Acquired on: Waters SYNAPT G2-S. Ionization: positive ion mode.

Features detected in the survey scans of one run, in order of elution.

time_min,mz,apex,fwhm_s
0.30,387.8259,2.0e2,16
0.63,156.0765,1.7e3,12
0.71,185.9604,2.5e3,13
0.71,164.9202,1.6e3,28
0.77,101.0180,4.6e2,32
0.85,200.9736,2.8e3,20
0.91,679.1012,3.9e3,15
0.91,701.0818,1.2e3,12
0.91,258.9775,8.1e2,15
0.91,211.0694,6.9e2,15
0.91,187.1261,3.4e2,56
0.99,556.1355,2.2e3,12
0.99,131.9298,1.4e3,15
0.99,135.0026,1.4e3,25
0.99,133.9281,9.9e2,15
0.99,220.1179,7.2e2,25
0.99,199.1800,3.6e2,60
1.05,236.9977,4.6e3,20
1.05,666.0661,4.2e3,20
1.05,128.9860,4.1e3,20
1.05,291.9869,3.6e3,17
1.05,110.9755,3.5e3,20
1.05,393.9813,3.5e3,12
1.05,173.0120,3.4e3,17
1.05,110.0348,3.2e3,17
1.05,136.9311,3.1e3,48
1.05,219.0175,3.1e3,17
1.05,263.9560,2.4e3,17
1.05,130.9664,2.2e3,61
1.05,112.9559,2.2e3,68
1.05,173.9611,2.0e3,20
1.05,223.9375,1.9e3,17
1.05,335.9759,1.9e3,17
1.05,226.9622,1.9e3,17
1.05,381.0864,1.9e3,20
1.05,334.0413,1.8e3,15
1.05,233.9820,1.6e3,20
1.05,132.9871,1.5e3,20
1.05,161.9610,1.4e3,12
1.05,278.5720,1.3e3,17
1.05,100.9910,1.2e3,20
1.05,194.9378,1.2e3,32
1.05,467.0884,1.2e3,15
1.05,432.0105,1.2e3,24
1.05,174.9921,1.2e3,28
1.05,242.9831,1.1e3,20
1.05,199.9606,1.0e3,15
1.05,421.0818,1.0e3,20
1.05,245.9819,9.2e2,12
1.05,195.9299,9.0e2,28
1.05,131.9504,8.9e2,43
1.05,306.0740,8.7e2,24
1.05,382.0168,8.4e2,17
1.05,154.9671,8.4e2,40
1.05,115.9556,7.6e2,12
1.05,157.9661,7.1e2,35
1.05,140.9873,5.5e2,20
1.05,114.9664,5.3e2,28
1.05,290.1339,4.8e2,17
1.05,179.9486,4.6e2,20
1.05,227.9350,4.2e2,40
1.05,211.9172,4.1e2,52
1.05,652.1028,4.1e2,20
1.05,142.0503,4.0e2,20
1.05,159.9449,2.4e2,24
1.10,119.0493,4.5e3,15
1.10,165.0548,3.9e3,15
1.10,243.0429,3.9e3,15
1.10,179.0485,3.4e3,15
1.10,257.0759,3.3e3,15
1.10,361.0013,3.2e3,15
1.10,147.0442,2.8e3,15
1.10,299.5681,2.6e3,15
1.10,182.0813,2.5e3,20
1.10,276.5658,2.4e3,15
1.10,290.0556,2.4e3,15
1.10,153.9112,2.3e3,37
1.10,308.5830,2.1e3,24
1.10,235.0202,2.1e3,15
1.10,362.0082,1.8e3,15
1.10,177.0329,1.8e3,20
1.10,145.9660,1.6e3,24
1.10,245.0585,1.5e3,20
1.10,238.0509,1.5e3,20
1.10,242.0995,1.4e3,24
1.10,335.0425,1.4e3,15
1.10,299.9317,1.3e3,20
1.10,211.0199,1.2e3,20
1.10,261.0537,1.2e3,15
1.10,327.0553,1.1e3,20
1.10,375.0520,1.0e3,15
1.10,345.0297,9.9e2,15
1.10,101.9765,9.5e2,15
1.10,209.0033,9.3e2,15
1.10,219.9662,9.0e2,20
1.10,224.0526,8.8e2,20
1.10,162.0217,8.8e2,20
1.10,199.0716,8.7e2,20
1.10,241.9263,8.4e2,12
1.10,466.1037,8.1e2,15
1.10,155.9508,7.9e2,20
1.10,669.0739,7.6e2,20
1.10,102.0548,6.0e2,24
1.10,145.0612,5.4e2,20
1.10,688.0472,4.8e2,20
1.10,228.1204,4.2e2,17
1.10,346.0380,3.9e2,28
1.10,202.1077,2.4e2,20
1.10,174.1280,2.3e2,48
1.18,267.0568,2.3e3,28
1.18,204.0441,2.2e3,25
1.18,123.0553,2.1e3,17
1.18,191.9375,1.4e3,28
1.18,169.9061,9.4e2,56
1.18,175.9194,6.8e2,28
1.18,177.9577,6.5e2,40
1.18,211.9419,5.3e2,28
1.18,197.9268,3.9e2,43
1.18,155.9747,3.1e2,56
1.24,193.9302,2.4e3,48
1.24,197.9009,2.0e3,25
1.24,247.8839,1.3e3,41
1.24,114.9706,9.7e2,56
1.24,208.9804,6.3e2,25
1.24,224.9489,5.3e2,28
1.24,113.9398,4.7e2,60
1.24,152.9036,4.2e2,40
1.24,169.9659,3.3e2,33
1.24,340.8435,2.5e2,32
1.24,187.0930,2.3e2,28
1.24,143.9802,1.9e2,32
1.32,231.0111,2.5e3,32
1.32,267.9333,1.8e3,16
1.32,138.9699,1.4e3,23
1.32,269.9220,1.3e3,13
1.32,162.9974,1.0e3,16
1.32,254.9565,9.7e2,16
1.32,184.9790,9.6e2,16
1.32,256.9972,9.4e2,17
1.32,221.9275,8.3e2,13
1.32,414.2670,7.6e2,28
1.32,183.9212,7.0e2,32
1.32,142.9662,5.6e2,53
1.32,127.9559,5.4e2,16
1.32,272.9670,5.1e2,20
1.32,143.9510,4.6e2,40
1.32,223.9157,4.1e2,25
1.32,124.9555,4.0e2,56
1.32,137.9637,3.6e2,35
1.32,437.0785,3.1e2,20
1.32,202.9903,2.6e2,32
1.32,290.0784,2.6e2,20
1.32,239.9390,2.4e2,33
1.38,294.8370,5.9e2,32
1.38,209.9403,5.6e2,49
1.38,233.1572,5.5e2,40
1.38,134.9419,4.2e2,32
1.38,203.9706,3.8e2,32
1.38,214.9173,2.8e2,33
1.38,144.9806,2.4e2,36
1.46,428.0786,7.8e2,12
1.46,193.9162,5.7e2,12
1.46,197.9612,5.0e2,52
1.46,188.9386,4.4e2,32
1.46,270.8986,4.0e2,32
1.46,110.0105,3.5e2,36
1.46,273.8897,3.5e2,36
1.46,149.9529,2.3e2,33
1.52,291.0698,3.5e3,16
1.52,218.1385,3.0e3,16
1.52,152.0568,2.7e3,16
1.52,159.0281,1.5e3,16
1.52,368.0932,9.5e2,28
1.52,149.0204,4.2e2,25
1.52,250.9541,4.0e2,28
1.52,116.9748,3.9e2,40
1.52,229.1409,3.3e2,48
1.52,239.0511,3.2e2,28
1.52,742.1989,3.1e2,23
1.52,271.9064,3.1e2,32
1.52,255.8792,2.6e2,28
1.52,149.9263,1.9e2,20
1.52,373.1021,1.3e2,15
1.57,371.6033,4.2e3,25
1.57,151.9222,2.3e3,40
1.57,286.9206,7.2e2,41
1.57,223.9065,6.2e2,23
1.57,133.9124,3.8e2,36
1.57,159.9572,3.4e2,36
1.57,140.9950,3.2e2,40
1.65,192.9483,1.4e3,48
1.65,149.0226,6.9e2,33
1.65,156.8907,6.1e2,41
1.65,227.8842,5.9e2,36
1.65,290.8587,4.8e2,36
1.65,270.9058,4.7e2,21
1.65,218.8683,4.0e2,36
1.65,185.8842,3.7e2,28
1.65,296.9048,3.6e2,28
1.65,185.9273,3.1e2,20
